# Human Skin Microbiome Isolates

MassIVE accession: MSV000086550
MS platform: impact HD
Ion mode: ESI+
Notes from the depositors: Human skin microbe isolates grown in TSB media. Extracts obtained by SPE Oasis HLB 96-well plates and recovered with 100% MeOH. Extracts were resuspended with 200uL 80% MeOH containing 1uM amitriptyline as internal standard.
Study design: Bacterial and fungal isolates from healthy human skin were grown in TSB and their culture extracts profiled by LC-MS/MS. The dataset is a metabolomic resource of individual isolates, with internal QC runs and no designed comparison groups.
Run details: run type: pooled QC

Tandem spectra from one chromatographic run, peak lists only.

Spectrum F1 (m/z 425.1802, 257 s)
98.947, 9
100.962, 6
112.963, 11
116.963, 4
125.965, 4
130.976, 100
134.972, 4
148.989, 61
167.002, 25
185.012, 4
223.031, 6
229.909, 4
243.927, 4
245.923, 5
247.920, 6
269.924, 6
274.919, 5
285.939, 4
287.941, 4
289.928, 5
290.914, 4
297.978, 6
309.941, 6
329.949, 6
331.943, 10
333.938, 5
353.945, 4
373.954, 4
393.962, 12
413.973, 11
415.969, 9

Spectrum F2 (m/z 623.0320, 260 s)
125.966, 5
269.923, 5
274.920, 4
287.936, 5
289.931, 8
290.915, 5
291.927, 4
311.936, 4
329.948, 4
331.944, 13
333.939, 4
351.951, 10
352.935, 4
353.947, 6
373.956, 5
393.964, 25
395.959, 4
413.970, 16
415.966, 15
455.983, 21
457.979, 8
475.990, 22
477.986, 38
478.985, 4
540.004, 100
541.007, 11
558.015, 34
623.032, 99

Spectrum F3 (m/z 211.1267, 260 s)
70.032, 44
72.011, 16
83.986, 6
86.066, 26
91.022, 7
92.990, 8
98.032, 78
112.000, 9
114.065, 24
127.059, 8
130.976, 11
134.034, 6
138.103, 61
139.110, 7
140.120, 6
148.988, 6
150.039, 6
153.044, 10
154.052, 100
155.053, 12
155.131, 12
166.100, 6
169.013, 7
178.012, 11
179.082, 6
183.131, 30
184.131, 7
194.101, 12
211.126, 63

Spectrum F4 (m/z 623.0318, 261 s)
125.966, 4
269.924, 5
274.919, 4
287.936, 5
289.931, 7
290.916, 5
291.928, 4
311.938, 3
329.948, 4
331.944, 15
333.939, 4
351.952, 10
353.947, 5
373.957, 5
391.968, 3
393.963, 27
395.959, 5
411.975, 4
413.970, 16
415.966, 15
455.982, 22
457.979, 8
475.990, 24
477.985, 39
478.983, 4
540.004, 100
541.008, 11
558.015, 34
559.019, 4
623.032, 100

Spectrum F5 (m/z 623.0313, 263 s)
125.967, 6
245.923, 3
269.924, 5
287.936, 5
289.931, 9
290.915, 5
291.927, 5
309.940, 4
311.935, 4
329.949, 5
331.944, 14
333.940, 4
349.954, 3
351.952, 10
353.947, 5
373.957, 4
391.967, 4
393.964, 24
395.960, 4
413.970, 17
415.966, 14
455.982, 21
457.979, 7
475.991, 24
477.985, 41
540.003, 100
541.007, 11
558.015, 33
559.019, 4
623.032, 97

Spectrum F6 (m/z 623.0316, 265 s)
125.967, 4
248.965, 3
269.924, 6
274.919, 4
287.937, 6
289.931, 9
290.916, 6
291.926, 5
309.940, 4
311.936, 4
329.949, 4
331.943, 13
333.939, 4
351.952, 10
353.948, 5
373.956, 4
391.968, 4
393.964, 26
395.960, 5
413.971, 14
415.966, 13
455.984, 19
457.979, 6
475.990, 27
477.985, 40
478.982, 4
540.003, 100
541.006, 11
558.015, 34
559.018, 4
623.031, 97

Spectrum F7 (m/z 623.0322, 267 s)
269.923, 5
287.936, 4
289.931, 7
290.914, 4
291.927, 4
311.936, 4
329.949, 4
331.944, 11
333.941, 4
351.951, 9
353.947, 5
373.957, 5
393.963, 22
395.960, 4
413.970, 14
415.966, 15
455.983, 20
457.979, 6
475.990, 23
477.985, 38
478.983, 4
540.004, 100
541.006, 11
558.015, 31
623.032, 99

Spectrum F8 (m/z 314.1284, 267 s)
184.093, 8
185.097, 1
212.089, 14
213.092, 1
240.085, 1
268.083, 100
269.086, 13
270.089, 2
286.095, 6

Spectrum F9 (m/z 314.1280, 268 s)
184.092, 6
212.090, 14
213.094, 2
240.087, 1
256.251, 2
268.083, 100
269.087, 14
270.089, 2
286.095, 6
287.098, 1

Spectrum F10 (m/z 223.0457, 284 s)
73.014, 5
81.039, 3
86.067, 2
91.026, 3
93.007, 2
98.944, 3
130.974, 3
132.987, 3
148.988, 2
150.953, 2
151.001, 8
152.983, 2
162.945, 2
164.962, 3
165.017, 2
168.962, 2
169.014, 17
170.995, 2
178.946, 3
180.960, 2
190.982, 70
191.983, 7
192.979, 3
194.977, 2
196.956, 5
198.973, 4
206.964, 2
207.014, 55
208.017, 9
208.994, 100
209.994, 18
210.994, 8
212.988, 2
214.969, 5
223.043, 2

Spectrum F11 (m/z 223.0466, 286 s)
73.014, 5
74.993, 3
91.027, 2
93.005, 1
98.946, 2
114.927, 1
118.971, 3
132.939, 2
132.989, 5
136.985, 3
149.022, 2
150.952, 1
151.001, 7
152.982, 2
162.948, 3
164.964, 2
166.981, 1
169.014, 11
170.013, 2
170.992, 2
178.944, 3
180.960, 2
189.003, 4
190.982, 65
191.982, 10
192.980, 6
194.977, 3
196.956, 6
198.935, 1
198.972, 2
207.015, 48
208.015, 9
208.994, 100
209.995, 14
210.991, 6
214.969, 4

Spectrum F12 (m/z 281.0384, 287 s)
73.014, 13
91.027, 8
98.949, 7
105.042, 4
112.000, 5
130.977, 14
148.990, 12
207.013, 6
209.013, 5
223.009, 6
225.025, 19
226.027, 5
227.004, 5
228.983, 8
248.975, 30
265.006, 30
266.006, 11
266.985, 100
267.986, 18
268.980, 4
281.039, 24

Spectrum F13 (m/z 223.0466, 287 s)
73.015, 5
91.027, 3
116.991, 1
118.971, 3
132.937, 1
132.989, 4
136.983, 2
148.971, 1
149.020, 3
150.952, 2
151.001, 11
162.947, 2
164.964, 4
167.035, 1
169.015, 14
170.014, 1
170.992, 2
171.011, 2
176.964, 2
180.962, 3
189.002, 5
190.982, 65
191.984, 8
192.980, 5
194.977, 5
196.957, 7
196.993, 2
198.954, 1
198.974, 2
204.984, 1
207.015, 53
208.014, 7
208.994, 100
209.995, 16
210.990, 7
214.968, 4

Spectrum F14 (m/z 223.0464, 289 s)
73.014, 4
118.971, 5
130.975, 9
132.938, 4
132.990, 5
150.952, 4
169.014, 17
178.989, 5
190.983, 65
191.983, 9
192.976, 5
196.960, 8
198.952, 5
198.970, 4
207.014, 51
208.015, 8
208.995, 100
209.996, 13
210.995, 8
214.970, 6

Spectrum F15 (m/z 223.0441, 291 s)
116.959, 12
130.976, 23
132.988, 10
169.014, 13
190.982, 74
191.983, 9
207.014, 49
208.993, 100

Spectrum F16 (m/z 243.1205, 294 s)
70.033, 7
98.032, 9
98.946, 100
103.025, 8
105.042, 5
112.000, 5
116.960, 46
120.055, 33
124.060, 11
134.973, 8
152.984, 7
154.051, 18
172.090, 5

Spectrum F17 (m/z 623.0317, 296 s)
125.967, 4
269.923, 5
287.935, 5
289.931, 7
290.916, 5
291.926, 4
311.938, 4
329.947, 5
331.944, 13
333.939, 5
349.956, 3
351.951, 9
352.936, 4
353.946, 5
373.956, 5
391.968, 4
393.964, 27
395.960, 4
411.975, 4
413.970, 15
415.967, 15
455.982, 21
457.978, 7
475.990, 25
477.985, 39
478.981, 4
540.004, 98
541.005, 12
558.015, 36
623.031, 100

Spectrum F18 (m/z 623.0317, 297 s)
125.965, 5
269.924, 6
287.936, 5
289.931, 8
290.915, 5
291.927, 5
309.941, 4
311.937, 4
329.947, 4
331.944, 15
333.939, 5
351.951, 10
353.947, 5
373.957, 4
391.968, 4
393.963, 25
395.960, 5
413.971, 16
415.967, 15
455.983, 21
457.980, 6
475.990, 25
477.986, 38
478.982, 4
540.004, 97
541.005, 10
558.015, 34
623.031, 100

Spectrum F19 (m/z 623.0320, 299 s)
125.966, 4
269.924, 5
287.935, 4
289.931, 7
290.917, 5
291.927, 4
311.938, 4
329.948, 4
331.944, 14
333.940, 4
351.952, 10
353.948, 4
373.956, 5
393.963, 25
395.959, 4
413.970, 14
415.965, 14
455.983, 20
457.979, 6
475.989, 26
477.985, 39
478.984, 5
540.004, 100
541.006, 11
558.015, 34
559.017, 4
623.031, 98

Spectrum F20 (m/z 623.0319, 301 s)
125.966, 4
269.923, 5
287.935, 5
289.932, 8
290.917, 4
291.927, 4
309.941, 4
311.936, 4
329.948, 4
331.944, 13
333.940, 5
351.952, 9
353.947, 6
373.955, 5
393.964, 23
395.959, 5
411.974, 4
413.971, 16
415.966, 16
455.983, 20
457.980, 7
475.990, 25
477.985, 40
478.986, 4
540.004, 100
541.006, 11
558.015, 32
559.016, 4
623.031, 98

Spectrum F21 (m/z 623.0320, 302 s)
125.966, 5
269.924, 5
274.919, 4
287.935, 5
289.931, 9
290.915, 5
291.927, 5
292.910, 4
311.936, 4
329.948, 5
331.944, 13
333.941, 4
349.956, 4
351.952, 10
353.946, 5
373.957, 6
393.964, 26
395.958, 5
413.971, 17
415.965, 15
455.983, 21
457.979, 6
475.990, 26
477.985, 42
478.983, 5
540.004, 100
541.006, 10
558.015, 31
559.016, 4
623.031, 99

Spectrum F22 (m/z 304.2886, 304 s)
91.025, 100
92.030, 7
98.946, 5
130.976, 4
212.220, 73
213.223, 12
304.289, 37

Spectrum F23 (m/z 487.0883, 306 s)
487.087, 100
487.219, 21

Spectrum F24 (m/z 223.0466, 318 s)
73.014, 3
76.975, 2
91.026, 2
98.948, 1
130.975, 1
132.989, 2
151.001, 7
154.994, 3
162.948, 1
164.966, 2
167.033, 2
169.015, 7
170.014, 1
170.998, 2
176.966, 1
178.943, 1
180.960, 4
189.001, 2
190.981, 62
191.983, 9
192.978, 4
194.979, 4
196.957, 6
198.936, 1
198.975, 1
207.015, 50
208.014, 6
208.994, 100
209.995, 11
210.990, 8
212.988, 1
214.968, 5

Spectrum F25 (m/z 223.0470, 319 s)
73.015, 5
98.950, 1
118.971, 2
132.989, 3
136.986, 2
151.002, 7
152.982, 2
154.997, 1
162.950, 3
163.041, 1
164.966, 2
167.036, 1
169.014, 9
170.995, 2
178.942, 2
180.961, 2
182.976, 1
189.003, 4
190.982, 65
191.983, 10
192.981, 7
194.977, 3
196.957, 8
197.959, 1
198.932, 1
198.970, 2
207.014, 52
208.015, 9
208.994, 100
209.995, 14
210.992, 7
212.987, 2
214.969, 3
215.973, 1

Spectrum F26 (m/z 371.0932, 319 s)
73.014, 26
91.027, 8
149.022, 10
151.003, 4
167.035, 10
169.014, 11
207.019, 3
223.036, 3
225.024, 6
265.007, 8
266.004, 3
266.986, 46
267.988, 11
268.967, 39
269.965, 10
270.960, 5
281.041, 8
283.016, 20
284.998, 100
285.997, 14
286.994, 14
299.049, 37
300.050, 14
301.048, 4
301.124, 3
303.009, 11
304.010, 3
355.061, 6

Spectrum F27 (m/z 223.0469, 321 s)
132.989, 4
136.984, 3
151.001, 4
152.981, 2
169.014, 10
170.016, 2
170.992, 3
175.959, 2
180.962, 3
190.983, 63
191.983, 8
192.980, 4
194.978, 4
196.955, 6
207.014, 55
208.016, 5
208.995, 100
209.996, 13
210.992, 4
214.972, 7

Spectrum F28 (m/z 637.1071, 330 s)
333.068, 5
637.108, 100

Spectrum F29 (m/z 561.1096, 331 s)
559.150, 5
561.109, 100

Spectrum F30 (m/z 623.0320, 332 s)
125.966, 4
269.924, 5
274.919, 4
287.936, 4
289.931, 8
290.915, 5
291.927, 5
311.935, 4
329.948, 4
331.944, 13
333.941, 5
351.952, 8
353.947, 5
373.956, 4
391.967, 4
393.964, 23
395.959, 5
413.971, 13
415.966, 13
455.984, 18
457.979, 6
475.989, 21
477.985, 38
478.981, 4
540.004, 95
541.009, 11
558.014, 31
623.032, 100

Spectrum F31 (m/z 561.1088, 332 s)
559.148, 3
559.522, 2
561.109, 100

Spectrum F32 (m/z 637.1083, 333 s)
637.110, 100

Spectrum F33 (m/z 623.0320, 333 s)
125.966, 5
245.923, 4
269.923, 6
287.936, 5
289.931, 8
290.915, 5
291.926, 4
309.941, 5
311.936, 5
329.948, 6
331.944, 14
333.939, 4
351.951, 11
352.935, 4
353.946, 5
371.961, 3
373.958, 5
393.964, 24
395.959, 4
413.970, 16
415.967, 15
455.983, 21
457.978, 8
475.990, 26
477.985, 43
540.004, 100
541.006, 11
558.015, 35
559.018, 4
623.031, 96

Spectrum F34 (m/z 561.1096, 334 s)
357.065, 2
559.131, 4
561.108, 100

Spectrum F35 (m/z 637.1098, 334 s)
635.133, 4
635.298, 2
637.107, 100

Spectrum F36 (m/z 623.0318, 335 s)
125.966, 5
269.923, 5
274.918, 4
287.935, 5
289.932, 8
290.915, 6
291.925, 5
309.940, 3
311.936, 4
329.948, 5
331.944, 15
333.940, 5
349.955, 3
351.952, 11
352.936, 4
353.947, 5
371.960, 3
373.957, 4
393.964, 26
395.959, 5
411.974, 4
413.971, 17
415.967, 16
455.983, 23
457.978, 8
475.990, 25
477.985, 41
478.982, 4
540.003, 100
541.008, 10
558.016, 33
623.031, 91

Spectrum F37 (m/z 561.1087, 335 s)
299.049, 2
544.095, 2
559.122, 6
561.108, 100

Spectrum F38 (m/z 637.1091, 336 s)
104.964, 2
200.930, 2
621.129, 2
635.159, 3
637.107, 100

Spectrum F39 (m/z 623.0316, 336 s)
125.966, 4
269.923, 5
274.919, 4
287.936, 4
289.932, 8
290.915, 4
291.928, 3
309.940, 4
311.936, 4
329.947, 4
331.944, 13
333.940, 4
351.951, 9
353.946, 4
373.957, 4
393.964, 24
395.960, 5
413.971, 17
415.966, 14
455.984, 21
457.979, 6
475.989, 23
477.986, 37
478.979, 4
540.004, 100
541.006, 12
558.015, 31
559.017, 4
623.031, 98

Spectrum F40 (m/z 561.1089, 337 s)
305.231, 2
343.015, 2
519.249, 2
559.130, 3
559.293, 2
559.513, 2
561.109, 100
